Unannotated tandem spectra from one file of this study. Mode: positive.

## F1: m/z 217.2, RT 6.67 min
{69.0   3 / 95.0   9 / 109.0   11 / 121.0   5 / 123.0   20 / 130.0   3 / 133.0   9 / 135.1   6 / 137.1   53 / 138.0   1 / 144.0   3 / 147.1   5 / 148.1   9 / 148.9   100 / 150.0   7 / 161.1   14 / 174.1   4 / 175.1   13 / 188.1   7 / 189.1   48 / 190.1   53 / 199.1   31 / 200.1   49 / 201.2   1}

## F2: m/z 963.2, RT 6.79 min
{548.3   13 / 740.4   29 / 741.4   4 / 792.3   100 / 793.4   38 / 887.4   12 / 888.5   12 / 929.5   2 / 944.5   8}

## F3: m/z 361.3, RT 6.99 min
{116.0   3 / 132.1   6 / 133.0   1 / 148.0   2 / 213.1   7 / 214.1   6 / 228.1   2 / 229.0   12 / 231.1   1 / 244.2   2 / 245.0   100 / 246.0   13 / 247.1   2 / 249.1   2 / 262.9   2 / 271.1   1 / 315.3   2 / 316.3   1 / 317.3   2 / 325.2   2 / 326.1   1 / 330.3   1 / 338.4   1 / 342.1   10 / 343.1   8 / 344.0   7 / 345.2   1 / 351.5   2 / 352.4   3}

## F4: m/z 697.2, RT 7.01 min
{309.6   6 / 311.4   22 / 326.1   3 / 341.3   3 / 396.3   6 / 399.6   3 / 484.5   3 / 548.8   3 / 581.3   3 / 583.5   8 / 597.5   20 / 599.4   6 / 603.3   3 / 641.8   3 / 651.5   16 / 652.3   13 / 665.2   4 / 675.3   4 / 678.3   62 / 679.4   100 / 680.3   59 / 681.4   12}

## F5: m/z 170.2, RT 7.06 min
{69.9   19 / 97.0   1 / 109.0   2 / 109.8   1 / 121.1   1 / 124.0   2 / 125.1   5 / 126.0   3 / 141.1   11 / 142.1   3 / 143.0   2 / 151.0   7 / 151.9   100 / 153.0   9}

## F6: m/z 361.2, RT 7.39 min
{115.9   2 / 132.1   6 / 148.0   1 / 197.2   1 / 211.1   1 / 213.1   5 / 214.1   4 / 217.1   2 / 228.1   2 / 229.1   16 / 231.1   1 / 243.2   1 / 245.0   100 / 246.0   16 / 247.7   2 / 263.1   1 / 325.1   2 / 338.3   2 / 342.1   11 / 343.2   10 / 344.2   4 / 350.7   2 / 351.2   1 / 351.8   1 / 352.4   2}

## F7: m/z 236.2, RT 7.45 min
{69.9   7 / 109.9   45 / 111.0   3 / 122.0   1 / 137.9   11 / 162.0   53 / 163.1   6 / 166.0   100 / 167.0   9 / 174.1   1 / 190.0   20 / 191.1   8 / 192.2   2 / 207.1   63 / 208.0   9 / 209.2   3 / 217.0   24 / 218.0   11 / 219.0   3 / 220.1   1 / 227.0   1 / 227.7   3 / 228.3   1}

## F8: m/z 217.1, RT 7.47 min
{95.0   9 / 109.0   16 / 121.0   5 / 122.9   15 / 137.0   78 / 138.1   9 / 144.0   5 / 145.9   2 / 147.2   9 / 148.0   26 / 148.9   100 / 150.0   10 / 159.1   6 / 160.1   2 / 161.0   9 / 172.0   13 / 174.1   2 / 175.1   19 / 176.2   2 / 188.0   6 / 189.1   36 / 190.1   65 / 199.0   19 / 200.0   60}

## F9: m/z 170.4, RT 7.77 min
{69.9   11 / 86.0   1 / 110.0   3 / 114.0   1 / 121.0   1 / 124.0   2 / 125.0   3 / 126.0   3 / 141.1   7 / 142.0   1 / 143.1   4 / 151.0   3 / 151.9   100 / 153.0   15 / 160.8   3 / 161.9   2}

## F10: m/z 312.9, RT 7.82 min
{116.1   6 / 120.0   5 / 130.0   3 / 131.9   100 / 133.0   5 / 156.1   2 / 166.2   2 / 171.1   1 / 195.1   8 / 197.0   43 / 200.0   2 / 204.8   3 / 215.3   3 / 223.0   1 / 250.0   1 / 266.3   2 / 267.1   3 / 268.1   6 / 269.3   3 / 270.3   3 / 277.1   3 / 280.3   4 / 281.0   1 / 282.2   6 / 290.8   1 / 294.1   49 / 295.2   24 / 296.1   13 / 297.2   2 / 303.1   11 / 303.9   13 / 304.7   3}

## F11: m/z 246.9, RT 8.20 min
{84.0   2 / 86.0   14 / 87.0   3 / 115.1   2 / 116.1   4 / 117.9   2 / 120.0   1 / 121.0   2 / 128.9   24 / 130.1   3 / 132.0   3 / 132.9   29 / 147.1   8 / 147.9   32 / 149.1   2 / 156.0   2 / 157.1   2 / 171.0   3 / 175.1   1 / 181.1   1 / 182.2   2 / 183.1   3 / 200.1   15 / 201.1   13 / 202.2   1 / 203.1   1 / 204.1   2 / 211.0   5 / 215.0   1 / 218.1   6 / 219.1   5 / 228.0   42 / 229.0   100 / 230.1   11 / 236.6   3 / 237.4   3}

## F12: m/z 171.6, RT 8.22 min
{83.9   3 / 85.9   21 / 88.1   2 / 102.1   2 / 110.0   11 / 112.1   5 / 125.0   10 / 126.1   25 / 128.9   2 / 130.1   14 / 135.1   3 / 141.0   6 / 142.2   7 / 143.1   31 / 152.9   100 / 154.1   24 / 155.1   39 / 159.0   4 / 162.7   3}

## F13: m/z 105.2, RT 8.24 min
{55.9   23 / 56.9   4 / 57.8   2 / 59.8   100 / 65.0   1 / 85.9   6 / 86.9   18 / 87.9   23}

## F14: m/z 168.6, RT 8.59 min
{69.8   27 / 89.0   2 / 94.8   12 / 109.0   2 / 119.9   100 / 121.0   31 / 121.9   94 / 123.1   2 / 124.0   17 / 125.0   1 / 126.0   2 / 126.9   5 / 133.2   2 / 136.0   1 / 139.0   3 / 140.0   1 / 141.0   18 / 145.5   2 / 150.0   18 / 151.0   45 / 152.1   19 / 156.4   1 / 158.5   2 / 159.0   1 / 159.7   1}

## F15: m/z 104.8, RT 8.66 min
{55.9   100 / 57.0   4 / 57.9   16 / 60.0   23 / 86.0   17 / 86.9   68}

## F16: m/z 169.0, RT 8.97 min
{69.9   29 / 76.9   3 / 88.9   4 / 94.9   16 / 107.0   2 / 109.1   1 / 120.0   100 / 120.9   35 / 121.9   99 / 123.0   5 / 123.9   24 / 125.0   4 / 126.0   2 / 127.0   8 / 133.0   1 / 135.9   1 / 140.0   4 / 141.0   21 / 148.0   3 / 150.0   19 / 151.0   56 / 152.0   45}

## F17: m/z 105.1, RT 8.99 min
{55.9   100 / 57.0   11 / 58.0   12 / 59.9   76 / 61.0   2 / 85.9   22 / 86.9   63 / 87.9   11}

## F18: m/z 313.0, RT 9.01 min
{116.1   2 / 120.0   3 / 132.0   100 / 132.9   1 / 155.8   2 / 182.1   1 / 195.0   6 / 197.0   28 / 198.1   4 / 223.1   3 / 253.1   2 / 255.1   1 / 266.1   3 / 267.2   2 / 268.2   4 / 269.2   2 / 276.1   2 / 277.1   1 / 280.2   3 / 285.2   1 / 289.8   1 / 294.1   39 / 295.2   19 / 296.1   6 / 303.2   4 / 303.7   4 / 304.3   5}

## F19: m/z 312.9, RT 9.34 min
{120.0   2 / 132.0   100 / 195.1   9 / 196.1   2 / 197.0   27 / 198.0   1 / 215.0   2 / 223.0   1 / 226.1   2 / 237.1   2 / 252.2   1 / 266.2   3 / 267.0   1 / 268.1   5 / 269.3   1 / 280.1   1 / 281.3   1 / 282.1   2 / 294.1   32 / 295.2   16 / 296.1   3 / 303.0   6 / 303.7   2 / 304.2   2}

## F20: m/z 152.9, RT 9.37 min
{72.0   2 / 95.0   2 / 104.0   2 / 105.9   25 / 106.9   3 / 108.0   3 / 109.0   4 / 110.0   3 / 111.0   5 / 111.9   3 / 123.1   2 / 124.0   2 / 125.1   2 / 129.8   2 / 134.0   33 / 134.9   100 / 136.0   7 / 144.0   2}

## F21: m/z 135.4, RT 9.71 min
{73.0   2 / 85.0   1 / 85.9   21 / 87.0   16 / 87.9   12 / 88.9   12 / 90.9   7 / 92.9   1 / 104.9   3 / 106.0   1 / 107.0   18 / 116.0   6 / 117.0   12 / 118.1   2 / 118.9   100 / 125.6   1}

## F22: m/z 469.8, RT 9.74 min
{203.0   2 / 229.1   6 / 260.2   11 / 289.0   3 / 322.1   1 / 324.2   19 / 338.3   100 / 340.2   3 / 342.4   1 / 354.4   4 / 357.2   19 / 405.5   1 / 406.2   1 / 425.6   1 / 437.6   4 / 440.0   4 / 451.2   48 / 452.3   25 / 453.3   7 / 460.3   6 / 460.9   3}

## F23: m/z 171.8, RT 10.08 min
{86.0   21 / 109.9   17 / 112.0   4 / 114.9   2 / 125.2   2 / 126.0   42 / 127.2   2 / 130.0   13 / 143.0   40 / 144.0   18 / 153.0   100 / 154.0   36 / 155.1   36 / 157.2   2 / 162.1   2}

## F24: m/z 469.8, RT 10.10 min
{211.2   6 / 225.2   5 / 226.2   7 / 244.0   4 / 260.2   16 / 324.2   27 / 338.4   100 / 341.3   2 / 342.2   5 / 354.1   7 / 355.2   8 / 357.2   32 / 362.8   2 / 364.4   2 / 380.0   2 / 396.6   2 / 402.6   2 / 411.2   5 / 425.2   4 / 426.3   2 / 439.9   2 / 451.2   32 / 452.3   68 / 453.5   8 / 457.1   2 / 459.2   2 / 460.4   18 / 461.3   6}

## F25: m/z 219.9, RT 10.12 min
{72.0   5 / 74.0   3 / 85.9   13 / 90.0   3 / 118.0   3 / 119.9   2 / 130.0   1 / 131.9   10 / 148.0   3 / 173.0   30 / 174.0   2 / 175.2   1 / 176.1   1 / 185.1   1 / 191.0   2 / 201.0   100 / 202.1   11 / 203.0   4}

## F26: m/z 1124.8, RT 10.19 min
{781.5   26 / 782.5   13 / 879.1   2 / 926.4   100 / 927.6   38 / 1106.7   2}

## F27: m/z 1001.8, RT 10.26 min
{551.3   9 / 607.5   18 / 663.2   100 / 664.3   30 / 730.4   3 / 790.4   3 / 873.5   3 / 964.9   10 / 984.5   27 / 985.5   10}

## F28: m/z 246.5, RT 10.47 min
{84.0   2 / 86.0   26 / 86.9   3 / 115.0   1 / 116.0   6 / 120.0   6 / 121.0   2 / 128.9   30 / 130.0   2 / 132.0   2 / 132.9   31 / 147.1   8 / 147.9   34 / 148.9   1 / 156.1   1 / 157.1   3 / 171.1   3 / 174.9   1 / 182.1   3 / 187.1   2 / 199.1   3 / 200.0   17 / 201.1   11 / 202.1   1 / 203.2   3 / 211.1   4 / 214.0   1 / 215.0   1 / 217.1   8 / 218.1   10 / 219.1   6 / 227.1   5 / 228.0   48 / 229.0   100 / 230.0   7 / 236.9   8}

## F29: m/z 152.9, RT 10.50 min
{94.9   2 / 103.9   1 / 105.8   26 / 107.0   3 / 108.0   2 / 108.9   4 / 110.0   3 / 111.0   4 / 112.0   3 / 123.2   2 / 124.0   2 / 125.0   2 / 130.0   1 / 134.0   37 / 134.9   100 / 136.0   6}

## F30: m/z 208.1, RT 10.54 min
{69.9   4 / 84.0   9 / 86.0   1 / 109.9   2 / 120.0   2 / 125.0   11 / 131.1   1 / 136.1   11 / 137.1   4 / 138.1   3 / 148.0   2 / 149.0   4 / 151.1   3 / 153.1   7 / 161.0   2 / 162.1   6 / 163.0   6 / 164.0   21 / 165.1   6 / 166.0   40 / 171.0   2 / 178.0   2 / 179.1   16 / 180.1   7 / 181.1   100 / 187.0   2 / 188.9   57 / 189.9   85 / 191.1   21 / 192.0   77 / 197.9   2 / 199.0   4 / 199.6   7}

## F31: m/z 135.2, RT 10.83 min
{85.9   77 / 86.9   26 / 87.9   55 / 89.0   12 / 91.0   4 / 92.9   2 / 105.0   5 / 105.9   4 / 106.9   15 / 108.0   4 / 115.9   73 / 116.9   17 / 118.0   3 / 118.9   100}

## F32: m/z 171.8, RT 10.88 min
{70.0   2 / 72.0   8 / 86.0   7 / 109.9   14 / 111.0   3 / 112.1   1 / 115.9   3 / 125.0   16 / 126.0   15 / 129.1   3 / 135.1   3 / 143.1   38 / 152.9   100 / 154.0   24 / 155.1   16 / 162.6   3}

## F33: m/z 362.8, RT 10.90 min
{118.1   1 / 132.0   6 / 134.0   2 / 148.1   7 / 181.0   3 / 182.1   20 / 197.1   7 / 213.1   3 / 215.0   15 / 229.2   12 / 230.1   5 / 231.0   30 / 232.1   5 / 243.2   2 / 245.1   15 / 246.1   7 / 247.1   17 / 249.1   16 / 250.2   2 / 263.0   7 / 273.1   9 / 274.0   3 / 305.6   1 / 316.4   1 / 317.3   7 / 318.1   5 / 326.2   5 / 330.3   4 / 332.2   2 / 344.1   100 / 345.2   43 / 346.1   11 / 348.5   1 / 352.6   10 / 353.5   24 / 354.3   9}

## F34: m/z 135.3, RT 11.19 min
{62.9   1 / 73.0   1 / 85.9   82 / 86.9   25 / 87.9   59 / 88.9   9 / 90.9   5 / 91.9   1 / 93.0   2 / 105.0   5 / 106.0   8 / 107.0   17 / 108.0   1 / 115.8   74 / 116.9   12 / 118.9   100}

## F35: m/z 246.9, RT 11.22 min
{83.9   3 / 85.9   12 / 87.0   2 / 104.1   1 / 115.1   2 / 116.0   5 / 118.0   3 / 121.0   2 / 129.0   26 / 130.0   3 / 132.9   25 / 134.1   2 / 147.0   9 / 148.0   32 / 149.0   3 / 150.0   1 / 156.1   1 / 157.1   3 / 158.2   1 / 171.1   2 / 175.1   2 / 182.1   3 / 183.1   2 / 187.1   3 / 200.0   9 / 201.0   11 / 202.2   3 / 211.1   4 / 215.0   1 / 218.1   7 / 219.1   7 / 228.1   39 / 229.1   100 / 230.0   10 / 237.2   3 / 238.2   2}

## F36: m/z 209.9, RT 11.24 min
{69.9   2 / 71.9   1 / 84.0   5 / 96.0   7 / 110.0   5 / 111.9   1 / 123.1   2 / 125.0   5 / 126.0   2 / 130.0   1 / 136.0   12 / 137.1   2 / 138.0   3 / 139.0   2 / 148.1   1 / 149.0   3 / 150.0   1 / 151.0   6 / 153.0   5 / 163.2   4 / 164.0   20 / 165.0   5 / 165.9   31 / 167.1   6 / 168.1   2 / 169.1   2 / 173.0   3 / 177.0   2 / 181.0   100 / 182.1   11 / 186.1   2 / 191.1   14 / 192.0   74 / 193.1   9 / 200.0   9 / 200.6   3}

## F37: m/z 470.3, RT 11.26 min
{147.1   4 / 211.1   5 / 229.2   8 / 241.9   3 / 243.1   4 / 244.2   9 / 260.2   23 / 289.0   3 / 304.2   3 / 322.1   7 / 324.2   39 / 336.3   7 / 338.3   100 / 342.3   3 / 354.3   8 / 355.1   6 / 356.3   6 / 357.2   19 / 370.3   3 / 381.0   7 / 383.2   3 / 413.2   4 / 424.3   8 / 425.2   10 / 426.4   3 / 434.3   7 / 437.3   3 / 439.3   4 / 447.2   4 / 450.8   7 / 451.3   71 / 452.3   53 / 453.3   26 / 459.8   7 / 460.7   15 / 461.3   7}

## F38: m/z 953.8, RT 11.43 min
{689.5   5 / 747.9   4 / 762.5   4 / 789.4   4 / 821.2   67 / 822.3   10 / 833.1   10 / 837.4   4 / 840.5   5 / 860.5   13 / 880.0   8 / 890.5   4 / 898.2   4 / 908.4   14 / 909.4   18 / 916.5   13 / 918.3   5 / 921.2   4 / 931.0   5 / 931.6   14 / 934.4   84 / 935.5   100 / 936.5   89 / 937.4   13}

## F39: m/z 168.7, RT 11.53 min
{70.0   11 / 76.9   4 / 84.0   2 / 94.8   20 / 113.0   1 / 119.9   100 / 121.0   29 / 121.9   99 / 124.0   24 / 125.1   2 / 136.1   2 / 139.0   1 / 140.0   4 / 141.0   10 / 150.0   27 / 150.9   27 / 152.0   9 / 158.5   5 / 159.0   2}

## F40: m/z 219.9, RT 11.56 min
{72.0   4 / 73.9   4 / 85.9   15 / 89.9   2 / 118.0   3 / 120.0   2 / 130.1   2 / 131.9   14 / 147.9   5 / 173.0   29 / 174.2   2 / 176.2   2 / 184.0   2 / 185.0   1 / 191.2   2 / 201.0   100 / 202.0   16 / 203.0   3 / 211.1   1}

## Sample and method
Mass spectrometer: LTQ FT
Preparation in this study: nanoDESI-MS directly from colonies on agar; polar and non-polar extraction solvents; LTQ FT instrument.
Run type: medium control
Treatment: untreated control
Method: nanoDESI-MS non-polar
Material: agar medium
Time: day 2
Data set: Streptomyces coelicolor vs. bacterial signaling molecules
